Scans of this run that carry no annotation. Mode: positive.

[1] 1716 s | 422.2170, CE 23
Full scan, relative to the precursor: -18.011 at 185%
mid [15 to 50%] | 149.8235 / 190.7862 / 207.9406 / 221.2574
high [over 50%] | 202.0779

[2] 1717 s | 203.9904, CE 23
low [up to 15%] | 51.9516 / 63.9601 / 145.9899
high [over 50%] | 202.0779 / 203.9904

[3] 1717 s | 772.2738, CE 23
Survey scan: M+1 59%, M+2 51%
mid [15 to 50%] | 169.8904 / 221.0850 / 221.1384 / 239.0938 / 295.1062 / 336.0146 / 369.6880
high [over 50%] | 202.0772

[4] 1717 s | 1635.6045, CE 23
high [over 50%] | 501.2148 / 571.9734 / 1005.8640 / 1462.8940

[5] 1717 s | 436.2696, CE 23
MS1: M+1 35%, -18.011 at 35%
mid [15 to 50%] | 239.9160 / 296.2917 / 420.9142
high [over 50%] | 202.0780

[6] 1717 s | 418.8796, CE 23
mid [15 to 50%] | 51.4825 / 67.8151 / 90.3757 / 93.4772 / 105.1689 / 131.2818 / 153.4914 / 229.1900
high [over 50%] | 202.0774

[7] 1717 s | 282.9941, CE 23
mid [15 to 50%] | 54.9165 / 57.0713
high [over 50%] | 202.0779

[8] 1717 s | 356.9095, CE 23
mid [15 to 50%] | 74.9218 / 105.1306 / 116.0153 / 216.0552 / 283.6895 / 287.0093 / 308.8898 / 341.0435
high [over 50%] | 202.0776

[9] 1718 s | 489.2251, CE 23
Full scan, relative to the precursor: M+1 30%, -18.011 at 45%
low [up to 15%] | 206.9546 / 395.1074
high [over 50%] | 202.0778 / 489.2249

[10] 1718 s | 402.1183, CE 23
mid [15 to 50%] | 50.0070 / 206.0567 / 268.2927
high [over 50%] | 202.0773

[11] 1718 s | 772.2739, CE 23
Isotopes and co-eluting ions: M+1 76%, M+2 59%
mid [15 to 50%] | 150.1228 / 160.0656 / 173.8764 / 203.0845 / 745.5163
high [over 50%] | 202.0780

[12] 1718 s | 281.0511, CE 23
mid [15 to 50%] | 117.9312 / 128.1497 / 176.8040 / 192.0910 / 214.2390 / 214.9733 / 281.0504
high [over 50%] | 202.0774

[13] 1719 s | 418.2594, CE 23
mid [15 to 50%] | 70.9842 / 138.9098 / 379.0930
high [over 50%] | 202.0776

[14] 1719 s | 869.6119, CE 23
mid [15 to 50%] | 102.1405 / 107.9666 / 150.0074 / 166.8651 / 178.0862 / 197.8854 / 250.8928 / 269.0590 / 352.1584 / 364.0013 / 708.5392
high [over 50%] | 202.0774

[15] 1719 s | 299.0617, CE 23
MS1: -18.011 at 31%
mid [15 to 50%] | 129.8945 / 250.2350 / 299.0600
high [over 50%] | 202.0779

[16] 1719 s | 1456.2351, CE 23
mid [15 to 50%] | 183.9403 / 256.0509 / 549.7612
high [over 50%] | 202.0778

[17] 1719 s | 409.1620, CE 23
mid [15 to 50%] | 60.9095 / 175.1127 / 215.2459 / 349.9658
high [over 50%] | 202.0775 / 409.1627

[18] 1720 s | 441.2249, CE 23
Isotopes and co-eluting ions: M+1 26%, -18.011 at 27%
low [up to 15%] | 121.0791 / 122.8329 / 152.9584 / 202.0776
high [over 50%] | 441.2239

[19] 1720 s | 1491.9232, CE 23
mid [15 to 50%] | 166.1028 / 342.3540 / 410.3940 / 829.6238 / 917.3530
high [over 50%] | 202.0779

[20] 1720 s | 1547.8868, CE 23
mid [15 to 50%] | 176.9142 / 382.0182 / 1145.6637 / 1185.7087
high [over 50%] | 202.0780

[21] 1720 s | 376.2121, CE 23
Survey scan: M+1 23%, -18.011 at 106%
mid [15 to 50%] | 62.9979 / 88.9778 / 99.0204 / 129.0863
high [over 50%] | 202.0775

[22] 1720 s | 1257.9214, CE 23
mid [15 to 50%] | 139.1645 / 398.8061 / 514.0109 / 601.5137 / 899.4229 / 1128.6479
high [over 50%] | 202.0779

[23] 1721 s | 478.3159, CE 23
mid [15 to 50%] | 78.0162 / 80.9016 / 173.1237 / 188.0115 / 222.0539
high [over 50%] | 202.0774

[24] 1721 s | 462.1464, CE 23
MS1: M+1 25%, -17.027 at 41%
mid [15 to 50%] | 277.0548 / 285.3042 / 291.6907
high [over 50%] | 202.0776

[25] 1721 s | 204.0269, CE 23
mid [15 to 50%] | 53.0441 / 57.9544 / 85.0754 / 88.0215 / 150.0419
high [over 50%] | 202.0776 / 204.0269

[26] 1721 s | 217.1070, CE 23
mid [15 to 50%] | 155.0701 / 203.0829
high [over 50%] | 202.0780 / 217.1060

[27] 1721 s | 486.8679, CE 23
mid [15 to 50%] | 80.9205 / 201.8530 / 238.8796
high [over 50%] | 202.0776

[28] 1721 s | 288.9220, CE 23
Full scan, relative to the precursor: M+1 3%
mid [15 to 50%] | 83.8682 / 87.0961 / 114.1381 / 171.8144 / 188.8544 / 286.2634
high [over 50%] | 90.9767 / 202.0777 / 220.9346

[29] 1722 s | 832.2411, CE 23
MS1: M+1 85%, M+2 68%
low [up to 15%] | 88.9779 / 109.0940 / 202.1755 / 221.0854 / 253.1810 / 281.0508 / 283.0016 / 359.0289 / 429.0888 / 503.1103 / 582.9875 / 637.8709 / 699.5021
mid [15 to 50%] | 202.0775 / 239.0954 / 299.0624 / 415.0390
high [over 50%] | 355.0695

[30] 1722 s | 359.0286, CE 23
mid [15 to 50%] | 198.0392 / 272.1276 / 278.9786 / 313.8453
high [over 50%] | 202.0779

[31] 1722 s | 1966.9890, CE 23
mid [15 to 50%] | 150.4240 / 150.9967 / 169.2370 / 191.1530 / 199.7668 / 213.8722 / 219.4599 / 237.1119 / 244.6913 / 385.6985 / 411.3774 / 689.6269 / 719.6682 / 1258.5107
high [over 50%] | 202.0775

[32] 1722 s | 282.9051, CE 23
mid [15 to 50%] | 203.0844 / 208.7783
high [over 50%] | 202.0776

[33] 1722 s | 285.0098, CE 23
mid [15 to 50%] | 77.8835 / 78.0481 / 89.1173 / 89.1255 / 168.8500 / 205.0256
high [over 50%] | 202.0775

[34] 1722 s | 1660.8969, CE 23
high [over 50%] | 243.9705 / 267.8476 / 341.9466 / 356.6641 / 385.2081 / 491.6189 / 668.8828 / 946.2848 / 1000.2761

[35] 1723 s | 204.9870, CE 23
low [up to 15%] | 71.0307
mid [15 to 50%] | 88.9782
high [over 50%] | 202.0777 / 204.9866

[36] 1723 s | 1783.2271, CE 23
mid [15 to 50%] | 180.8452 / 443.6062 / 660.5471 / 1313.2723 / 1507.9910
high [over 50%] | 202.0780

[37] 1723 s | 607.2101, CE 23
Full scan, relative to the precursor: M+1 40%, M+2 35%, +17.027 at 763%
mid [15 to 50%] | 87.0302 / 119.1525 / 282.2833 / 434.1821 / 458.2086 / 504.1514 / 536.3015
high [over 50%] | 202.0774

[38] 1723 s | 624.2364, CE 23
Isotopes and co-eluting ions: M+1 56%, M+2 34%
mid [15 to 50%] | 108.0230 / 159.9986 / 160.9482 / 189.1833 / 223.9146 / 295.1028
high [over 50%] | 202.0777

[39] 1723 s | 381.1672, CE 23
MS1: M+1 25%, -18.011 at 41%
low [up to 15%] | 54.2184 / 81.3003 / 127.6586 / 141.7743 / 153.7761 / 181.1199
mid [15 to 50%] | 202.0781
high [over 50%] | 381.1671

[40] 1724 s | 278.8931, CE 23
mid [15 to 50%] | 93.8720
high [over 50%] | 202.0774

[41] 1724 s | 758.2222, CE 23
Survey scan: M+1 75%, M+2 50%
low [up to 15%] | 149.0449 / 156.0975 / 207.0721 / 221.0843 / 295.1031 / 341.0178 / 442.8522
mid [15 to 50%] | 167.0556 / 202.0777 / 239.0952 / 281.0508 / 355.0699 / 359.0286 / 415.0353
high [over 50%] | 299.0617 / 429.0890 / 503.1070

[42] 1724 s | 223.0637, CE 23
mid [15 to 50%] | 65.9189 / 69.8845 / 90.9482 / 169.8493
high [over 50%] | 202.0776 / 223.0632

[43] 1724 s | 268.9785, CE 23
mid [15 to 50%] | 54.2921 / 58.6626 / 60.7522 / 64.2442 / 71.8067 / 76.4733 / 82.2262 / 85.6442 / 95.6954 / 99.8676 / 185.7645
high [over 50%] | 202.0778

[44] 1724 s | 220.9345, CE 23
mid [15 to 50%] | 109.9174
high [over 50%] | 90.9767 / 202.0770

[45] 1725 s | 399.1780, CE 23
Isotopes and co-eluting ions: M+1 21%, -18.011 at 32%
low [up to 15%] | 92.0729 / 92.1037 / 150.1452 / 169.9866 / 202.0778 / 350.7184
high [over 50%] | 399.1776

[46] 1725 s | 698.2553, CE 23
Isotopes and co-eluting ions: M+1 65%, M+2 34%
mid [15 to 50%] | 96.0065 / 121.1052 / 135.0038 / 195.9224 / 197.8302 / 221.0853 / 239.0947 / 269.0810 / 305.0951 / 369.1209 / 640.3722
high [over 50%] | 202.0770 / 295.1034

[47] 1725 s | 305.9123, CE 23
low [up to 15%] | 69.7369 / 74.2547 / 104.5528 / 130.4412 / 135.0980
mid [15 to 50%] | 71.9802 / 91.2523 / 154.4260
high [over 50%] | 202.0773

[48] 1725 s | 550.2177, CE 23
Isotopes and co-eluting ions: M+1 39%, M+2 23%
mid [15 to 50%] | 100.9425 / 127.1186 / 131.8963 / 142.0899 / 320.2895
high [over 50%] | 202.0777

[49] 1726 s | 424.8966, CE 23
mid [15 to 50%] | 58.0723 / 67.9741 / 125.8813 / 159.1625 / 247.9157 / 248.1820 / 388.3906 / 423.0210
high [over 50%] | 202.0775

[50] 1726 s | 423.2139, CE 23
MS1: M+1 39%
low [up to 15%] | 343.2035
mid [15 to 50%] | 294.0812
high [over 50%] | 202.0770 / 423.2141

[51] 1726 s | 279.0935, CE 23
mid [15 to 50%] | 52.3845 / 55.4987 / 57.8793 / 68.7785 / 70.3412 / 73.4557 / 140.2314 / 146.3073
high [over 50%] | 202.0781 / 279.0934

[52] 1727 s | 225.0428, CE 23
mid [15 to 50%] | 59.8911 / 137.9183
high [over 50%] | 202.0779 / 225.0428

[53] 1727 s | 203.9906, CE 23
high [over 50%] | 202.0774 / 203.9905

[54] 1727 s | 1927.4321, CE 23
mid [15 to 50%] | 249.6571 / 372.7242 / 374.9456 / 570.3754 / 990.9380 / 1641.0706
high [over 50%] | 202.0782

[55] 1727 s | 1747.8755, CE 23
mid [15 to 50%] | 169.9370 / 197.1572 / 215.8539 / 319.4832 / 442.6892 / 680.7830 / 811.3057 / 898.8371 / 1139.5114
high [over 50%] | 202.0777

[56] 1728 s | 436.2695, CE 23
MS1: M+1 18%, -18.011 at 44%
mid [15 to 50%] | 55.0549 / 66.8849 / 128.9060 / 197.7746 / 209.9155
high [over 50%] | 202.0774

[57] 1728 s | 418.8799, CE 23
mid [15 to 50%] | 59.0317 / 161.8031 / 282.9042 / 350.8924
high [over 50%] | 202.0776

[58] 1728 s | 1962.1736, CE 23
mid [15 to 50%] | 182.8234 / 372.8260 / 377.5471 / 409.6900 / 423.8456 / 562.8649 / 782.2649 / 985.5914 / 1035.3629 / 1081.4513 / 1422.7998
high [over 50%] | 202.0775

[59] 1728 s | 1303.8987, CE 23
mid [15 to 50%] | 303.8677 / 312.8148 / 441.1021 / 462.5467 / 515.3165 / 602.6986 / 666.8486 / 1003.3460
high [over 50%] | 202.0780

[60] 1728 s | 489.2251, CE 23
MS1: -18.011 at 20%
low [up to 15%] | 60.9695 / 138.1767 / 192.0109 / 195.0010 / 203.0832 / 209.1783 / 214.9660 / 304.7760 / 407.3057 / 456.0469 / 483.9941
mid [15 to 50%] | 202.0774
high [over 50%] | 489.2249

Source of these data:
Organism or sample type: Homo sapiens
MS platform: Thermo Orbitrap Exploris 240
Treatment: HCMV infection (TB40/E-GFP)
Material: cultured fibroblast cells
Time: 24 hours post infection
Strain: HFF-hTERT fibroblasts
Study: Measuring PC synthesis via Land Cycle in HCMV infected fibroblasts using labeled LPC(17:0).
